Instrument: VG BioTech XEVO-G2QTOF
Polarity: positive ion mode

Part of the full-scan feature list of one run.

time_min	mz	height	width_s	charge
6.82	169.978	2.3e2	2	-
6.83	453.267	3.7e2	4	-
6.83	567.227	1.6e2	3	-
6.83	454.262	1.6e2	2	-
6.83	130.009	2.2e2	1	-
6.83	163.041	2.2e2	2	-
6.83	267.170	2.5e2	2	-
6.83	154.992	1.7e2	4	-
6.84	455.279	3.0e2	2	1
6.84	437.280	2.7e2	2	-
6.84	527.244	1.3e2	2	-
6.85	184.982	3.3e2	4	-
6.85	518.346	2.0e2	2	-
6.85	148.060	1.6e2	3	-
6.85	452.256	1.6e2	2	-
6.85	295.223	1.8e2	2	-
6.85	91.503	1.6e2	5	-
6.85	139.984	2.1e2	2	-
6.85	186.956	2.1e2	4	-
6.85	113.017	2.0e2	14	-
6.86	691.364	1.9e2	6	-
6.86	228.200	2.7e2	7	-
6.86	426.316	2.4e2	8	-
6.86	199.170	1.7e2	6	-
6.86	646.350	1.5e2	3	-
6.86	692.383	1.4e2	4	-
6.86	185.152	1.3e2	6	-
6.87	228.193	3.0e2	7	-
6.87	407.301	1.9e2	3	-
6.87	274.625	1.6e2	6	-
6.87	752.385	1.4e2	3	-
6.91	1018.584	4.0e2	6	-
6.91	247.150	2.9e2	5	-
6.91	471.274	2.3e2	7	-
6.91	416.229	1.8e2	6	-
6.91	533.347	1.8e2	8	-
6.91	267.137	1.6e2	6	-
6.91	509.248	1.3e2	6	-
6.93	505.309	2.9e2	7	-
6.93	634.320	2.4e2	7	-
6.93	530.302	2.4e2	8	-
6.93	302.176	2.2e2	8	-
6.95	571.332	1.3e2	4	-
6.96	128.950	2.0e2	7	-
6.97	158.154	3.8e2	3	-
6.97	94.043	1.5e2	2	-
6.98	182.965	1.4e2	4	-
6.98	140.994	1.4e2	13	-
6.98	533.319	2.7e2	2	-
6.98	190.960	1.3e2	4	-
6.99	505.293	1.9e2	2	-
6.99	102.033	1.8e2	2	-
6.99	113.015	1.3e2	4	-
6.99	111.521	3.1e2	4	-
7.00	128.952	1.9e2	1	-
7.00	153.126	1.7e2	4	-
7.00	141.982	1.6e2	5	-
7.00	163.040	2.5e2	2	-
7.00	156.989	1.3e2	2	-
7.01	532.334	2.4e2	2	-
7.01	435.260	2.2e2	3	-
7.01	111.517	1.5e2	3	-
7.01	431.318	1.3e2	3	-
7.01	471.283	1.2e2	5	-
7.01	488.306	2.4e2	1	-
7.02	504.295	2.8e2	3	-
7.02	267.195	1.3e2	1	-
7.02	265.159	1.8e2	4	-
7.02	533.236	1.2e2	4	-
7.04	435.247	3.4e2	5	-
7.04	90.505	3.0e2	4	-
7.04	488.294	2.5e2	4	-
7.04	517.336	2.2e2	2	-
7.04	509.235	2.2e2	2	-
7.04	163.037	1.9e2	4	-
7.04	186.952	1.3e2	3	-
7.04	182.981	1.3e2	4	-
7.05	435.255	3.8e2	3	1
7.05	516.327	2.3e2	4	-
7.05	147.933	2.2e2	3	-
7.05	186.978	1.7e2	4	-
7.05	223.062	1.4e2	4	-
7.05	525.216	1.2e2	3	-
7.05	149.133	1.4e2	1	-
7.06	128.953	1.9e2	3	-
7.06	185.152	1.9e2	3	-
7.06	113.017	1.7e2	2	-
7.06	293.212	1.5e2	4	-
7.07	110.020	2.8e2	1	-
7.07	110.017	2.7e2	2	-
7.07	183.137	2.2e2	2	-
7.08	131.534	1.7e2	1	-
7.08	143.037	2.4e2	2	-
7.08	199.171	1.8e2	3	-
7.08	149.933	1.7e2	2	-
7.08	223.987	1.6e2	2	-
7.08	295.223	1.3e2	3	-
7.08	311.222	1.3e2	2	-
7.09	171.145	2.5e2	2	-
7.09	112.517	1.6e2	4	-
